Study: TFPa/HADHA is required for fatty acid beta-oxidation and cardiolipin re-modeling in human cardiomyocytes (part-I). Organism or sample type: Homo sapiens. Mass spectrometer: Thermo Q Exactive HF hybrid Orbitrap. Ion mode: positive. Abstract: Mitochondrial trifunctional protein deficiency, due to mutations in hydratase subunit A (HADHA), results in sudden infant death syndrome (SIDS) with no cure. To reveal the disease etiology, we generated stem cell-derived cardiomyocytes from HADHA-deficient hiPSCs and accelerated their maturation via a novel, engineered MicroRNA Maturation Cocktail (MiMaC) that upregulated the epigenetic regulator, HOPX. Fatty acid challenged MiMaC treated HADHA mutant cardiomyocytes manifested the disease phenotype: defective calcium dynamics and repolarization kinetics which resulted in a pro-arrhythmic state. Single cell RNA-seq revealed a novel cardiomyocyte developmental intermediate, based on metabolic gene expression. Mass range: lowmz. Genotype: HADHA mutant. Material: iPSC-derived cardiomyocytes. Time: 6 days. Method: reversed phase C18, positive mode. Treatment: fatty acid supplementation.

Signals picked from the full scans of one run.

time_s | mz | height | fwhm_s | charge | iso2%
701 | 253.241 | 6.1e4 | 3 | - | -
701 | 197.168 | 1.1e5 | 10 | - | -
701 | 159.027 | 8.4e4 | 6 | - | -
701 | 146.063 | 6.1e4 | 4 | - | -
701 | 136.022 | 4.6e4 | 3 | - | -
701 | 239.149 | 1.5e5 | 8 | - | -
701 | 158.190 | 5.6e4 | 7 | - | -
702 | 279.244 | 6.3e4 | 5 | - | -
702 | 214.147 | 2.3e5 | 8 | - | -
702 | 339.801 | 6.2e4 | 9 | - | -
702 | 515.413 | 5.6e4 | 4 | - | -
703 | 213.231 | 1.6e5 | 5 | - | -
703 | 142.123 | 6.2e4 | 5 | - | -
703 | 310.201 | 5.8e4 | 2 | - | -
703 | 228.196 | 1.2e5 | 12 | - | -
703 | 179.143 | 7.9e4 | 16 | - | -
703 | 136.062 | 5.7e4 | 6 | - | -
703 | 128.107 | 4.7e4 | 3 | - | -
704 | 357.147 | 1.3e5 | 6 | - | -
704 | 184.170 | 6.2e4 | 2 | - | -
704 | 258.150 | 6.8e4 | 8 | - | -
704 | 664.457 | 6.8e4 | 15 | - | -
704 | 430.697 | 6.0e4 | 8 | - | -
704 | 279.136 | 1.9e5 | 6 | - | -
704 | 217.967 | 1.7e5 | 4 | - | -
704 | 353.986 | 6.3e4 | 6 | - | -
705 | 351.988 | 1.6e5 | 3 | - | -
705 | 188.061 | 8.7e4 | 9 | - | -
705 | 350.341 | 4.7e4 | 3 | - | -
705 | 158.154 | 2.3e5 | 10 | - | -
705 | 342.168 | 2.0e5 | 4 | - | -
705 | 339.236 | 1.8e5 | 4 | - | -
705 | 196.159 | 1.7e5 | 6 | - | -
705 | 520.436 | 1.2e5 | 4 | - | -
705 | 380.294 | 7.5e4 | 8 | - | -
705 | 167.154 | 7.1e4 | 15 | - | -
705 | 273.546 | 6.7e4 | 5 | - | -
705 | 284.946 | 4.7e4 | 7 | - | -
706 | 381.297 | 1.9e5 | 8 | - | -
706 | 465.377 | 1.8e5 | 4 | - | -
706 | 415.273 | 1.8e5 | 2 | - | -
706 | 217.098 | 1.1e5 | 8 | - | -
706 | 160.014 | 1.3e5 | 5 | - | -
706 | 550.628 | 4.9e4 | 3 | - | -
706 | 196.145 | 1.5e5 | 7 | - | -
706 | 130.050 | 1.2e5 | 5 | - | -
706 | 432.694 | 5.7e4 | 2 | - | -
706 | 142.097 | 5.2e4 | 10 | - | -
707 | 353.266 | 1.2e5 | 10 | - | -
707 | 217.969 | 1.6e5 | 4 | - | -
707 | 229.109 | 1.3e5 | 3 | - | -
707 | 146.063 | 1.1e5 | 6 | - | -
708 | 210.312 | 1.8e5 | 4 | - | -
708 | 214.148 | 1.6e5 | 5 | - | -
708 | 441.297 | 1.5e5 | 8 | - | -
708 | 170.154 | 5.6e4 | 7 | - | -
708 | 372.244 | 5.0e4 | 6 | - | -
708 | 125.071 | 1.6e5 | 2 | - | -
708 | 199.183 | 6.3e4 | 3 | - | -
709 | 228.232 | 7.2e4 | 7 | - | -
709 | 142.004 | 2.4e5 | 29 | - | -
709 | 195.186 | 1.5e5 | 5 | - | -
709 | 220.051 | 1.3e5 | 10 | - | -
709 | 159.027 | 7.0e4 | 7 | - | -
709 | 284.278 | 6.7e4 | 6 | - | -
709 | 170.118 | 5.9e4 | 3 | - | -
709 | 172.206 | 4.9e4 | 6 | - | -
709 | 580.296 | 2.2e5 | 5 | - | -
709 | 341.798 | 1.5e5 | 17 | - | -
709 | 312.782 | 1.4e5 | 9 | - | -
709 | 614.409 | 7.5e4 | 9 | - | -
710 | 374.735 | 1.3e5 | 10 | - | -
710 | 401.754 | 6.0e4 | 9 | - | -
710 | 692.422 | 2.2e5 | 3 | - | -
710 | 281.843 | 2.1e5 | 14 | - | -
710 | 408.311 | 1.5e5 | 5 | - | -
710 | 538.398 | 1.2e5 | 6 | - | -
710 | 266.147 | 7.6e4 | 11 | - | -
711 | 168.037 | 1.3e5 | 8 | - | -
711 | 144.138 | 8.4e4 | 3 | - | -
711 | 157.170 | 5.5e4 | 3 | - | -
712 | 241.222 | 1.2e5 | 16 | - | -
712 | 165.926 | 1.2e5 | 4 | - | -
712 | 232.114 | 1.0e5 | 9 | - | -
713 | 520.436 | 7.9e4 | 6 | - | -
713 | 140.904 | 7.7e4 | 8 | - | -
713 | 167.154 | 7.6e4 | 5 | - | -
713 | 451.361 | 7.4e4 | 5 | - | -
713 | 550.628 | 6.8e4 | 5 | - | -
713 | 273.548 | 5.9e4 | 6 | - | -
713 | 130.132 | 4.7e4 | 4 | - | -
713 | 142.996 | 2.1e5 | 3 | - | -
713 | 210.314 | 1.8e5 | 6 | - | -
713 | 391.300 | 9.9e4 | 5 | - | -
713 | 207.092 | 5.7e4 | 8 | - | -
714 | 133.142 | 1.3e5 | 4 | - | -
714 | 339.802 | 7.4e4 | 7 | - | -
714 | 680.480 | 6.3e4 | 11 | - | -
714 | 158.190 | 5.6e4 | 6 | - | -
715 | 163.130 | 6.1e4 | 6 | - | -
